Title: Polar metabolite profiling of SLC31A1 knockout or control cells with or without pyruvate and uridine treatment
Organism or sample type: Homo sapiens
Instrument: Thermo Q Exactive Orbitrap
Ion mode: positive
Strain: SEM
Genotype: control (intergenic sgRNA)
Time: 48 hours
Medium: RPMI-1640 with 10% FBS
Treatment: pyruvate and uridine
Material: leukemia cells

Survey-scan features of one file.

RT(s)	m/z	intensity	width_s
487	166.071	5.7e5	40
490	319.076	1.5e6	12
492	321.092	4.1e5	40
495	277.102	6.3e5	24
495	332.074	4.7e5	12
496	302.097	5.3e5	18
496	141.999	4.7e5	17
498	291.068	5.8e5	15
499	165.087	5.4e6	21
499	219.097	3.1e6	18
499	231.097	1.7e6	23
499	204.086	1.0e6	31
501	178.071	5.8e5	17
502	203.066	3.3e6	14
505	104.107	2.5e6	28
505	415.083	7.6e5	15
505	265.103	5.9e5	31
507	233.077	2.2e6	12
507	215.066	5.5e5	12
508	120.065	9.6e6	13
508	74.060	8.3e5	12
510	125.076	3.3e6	10
510	192.087	2.5e6	15
510	118.079	1.2e6	6
511	156.077	9.5e6	7
511	86.060	1.4e6	7
513	132.066	7.0e7	18
513	133.069	4.4e6	18
513	164.085	6.3e5	19
513	293.086	4.2e5	31
513	114.055	4.1e5	19
514	165.088	1.5e7	21
514	118.079	1.5e6	6
516	441.161	1.8e7	12
516	74.096	1.1e6	112
517	132.076	1.2e7	12
517	94.062	8.5e5	6
519	124.999	5.5e5	7
519	355.067	5.1e5	16
520	280.091	6.2e5	7
520	258.121	4.7e5	13
522	104.107	2.1e6	31
523	258.110	1.1e8	13
523	249.108	5.4e6	49
523	118.079	1.3e6	12
523	184.073	7.7e5	16
523	129.066	6.1e5	13
525	90.055	8.0e6	16
525	94.062	1.4e6	10
526	345.055	1.1e6	21
526	323.094	8.1e5	12
528	126.022	1.6e7	13
528	293.097	3.8e6	34
528	278.086	9.4e5	19
528	251.036	7.9e5	10
528	268.102	7.4e5	41
528	166.071	7.3e5	21
528	357.080	4.5e5	21
529	333.085	2.7e7	34
529	361.056	4.7e6	19
529	192.050	3.0e6	15
529	336.089	2.6e6	36
529	174.040	9.4e5	16
529	210.061	7.4e5	34
529	167.048	7.3e5	13
529	322.076	6.4e5	19
529	368.081	5.7e5	18
530	177.039	3.8e6	18
530	266.087	2.9e6	12
530	378.082	1.8e6	21
530	360.060	1.2e6	18
530	194.066	1.1e6	19
530	141.018	6.3e5	18
530	129.018	5.5e5	16
532	348.069	8.1e7	10
532	170.058	1.8e7	12
532	136.061	5.0e6	10
532	110.027	1.5e6	12
532	426.046	8.6e5	12
532	291.082	6.1e5	13
532	236.076	5.3e5	12
532	377.086	4.5e5	21
533	232.081	1.7e6	12
533	362.059	6.7e5	18
533	97.028	6.1e5	12
533	532.088	5.1e5	12
535	233.077	2.7e6	13
535	120.065	2.3e6	6
535	383.038	1.8e6	21
535	209.077	1.0e6	13
535	265.103	1.0e6	33
535	348.051	5.2e5	10
535	382.041	4.6e5	21
535	204.044	4.6e5	18
536	276.071	7.3e5	34
538	146.092	5.6e5	15
538	130.011	5.0e5	7
539	84.044	5.9e6	13
539	148.073	8.9e5	13
541	130.050	1.6e8	15
541	147.076	1.2e8	13
541	133.061	1.2e7	4
541	131.053	9.2e6	13
541	171.076	8.9e6	15
541	101.071	1.9e6	13
541	342.101	7.6e5	15
541	433.093	6.3e5	28
541	394.077	4.3e5	19
542	664.113	5.2e6	13
542	347.071	3.9e6	22
542	87.055	1.4e6	4
544	116.034	1.0e6	6
544	415.083	6.2e5	22
545	133.061	3.9e7	9
545	393.101	3.6e6	21
545	263.087	2.7e6	13
545	87.055	2.2e6	9
545	493.110	8.0e5	13
545	525.156	5.0e5	9
548	257.077	1.9e6	24
548	239.066	4.5e5	22
548	303.081	4.0e5	16
550	191.066	1.7e6	15
550	329.060	7.5e5	24
550	188.055	6.2e5	15
553	294.081	3.1e6	10
553	74.096	1.2e6	12
553	224.076	7.0e5	12
554	248.124	5.8e5	19
554	364.123	5.6e5	25
556	104.070	4.2e6	10
556	302.097	1.4e6	16
556	180.087	6.3e5	16
556	87.044	6.2e5	13
556	361.181	4.3e5	15
557	162.076	1.9e6	19
557	154.074	1.7e6	4
557	86.060	6.6e5	15
559	84.044	6.8e6	7
559	508.109	4.8e5	12
560	118.086	9.0e5	24
560	558.163	5.1e5	12
562	106.050	1.7e6	16
562	74.096	1.3e6	15
562	131.118	6.1e5	9
562	131.034	5.7e5	15
562	540.156	4.6e5	13
563	148.060	1.3e8	12
563	149.064	8.1e6	12
563	102.055	6.2e6	10
563	154.074	3.6e6	10
563	136.064	9.1e5	10
563	76.039	5.3e5	13
563	355.067	4.8e5	24
565	584.143	1.7e6	10
565	130.045	6.0e5	10
566	216.063	1.5e6	12
569	125.000	2.7e6	4
569	419.080	2.0e6	16
569	454.118	9.0e5	18
569	339.106	8.0e5	10
569	437.091	7.5e5	31
570	184.062	1.3e6	15
570	184.087	7.1e5	15
572	367.137	2.1e7	9
572	125.000	3.5e6	10
572	185.070	1.4e6	9
572	156.042	5.5e5	15
572	86.096	5.0e5	7
572	427.104	4.7e5	9
573	184.073	4.6e8	16
573	262.050	5.4e6	21
573	206.055	1.9e6	16
573	98.984	8.5e5	10
573	139.055	5.2e5	13
575	84.044	1.7e6	12
575	134.045	9.4e5	13
575	398.080	6.9e5	9
575	159.076	6.7e5	16
576	688.128	3.6e6	13
576	508.072	3.4e6	13
576	184.065	3.2e6	18
576	184.084	1.2e6	15
576	131.118	1.1e6	72
576	184.005	8.9e5	9
576	176.103	8.5e5	16
576	691.132	5.8e5	12
576	86.096	4.5e5	6
578	505.069	3.0e7	13
578	477.079	3.7e6	22
578	399.142	2.5e6	19
578	185.070	1.3e6	12
578	527.051	5.4e5	16
581	321.091	1.8e6	19
581	98.984	4.7e5	16
584	459.070	8.1e5	45
584	136.062	4.4e5	9
587	250.092	3.7e6	13
587	74.096	1.3e6	19
587	84.044	1.2e6	13
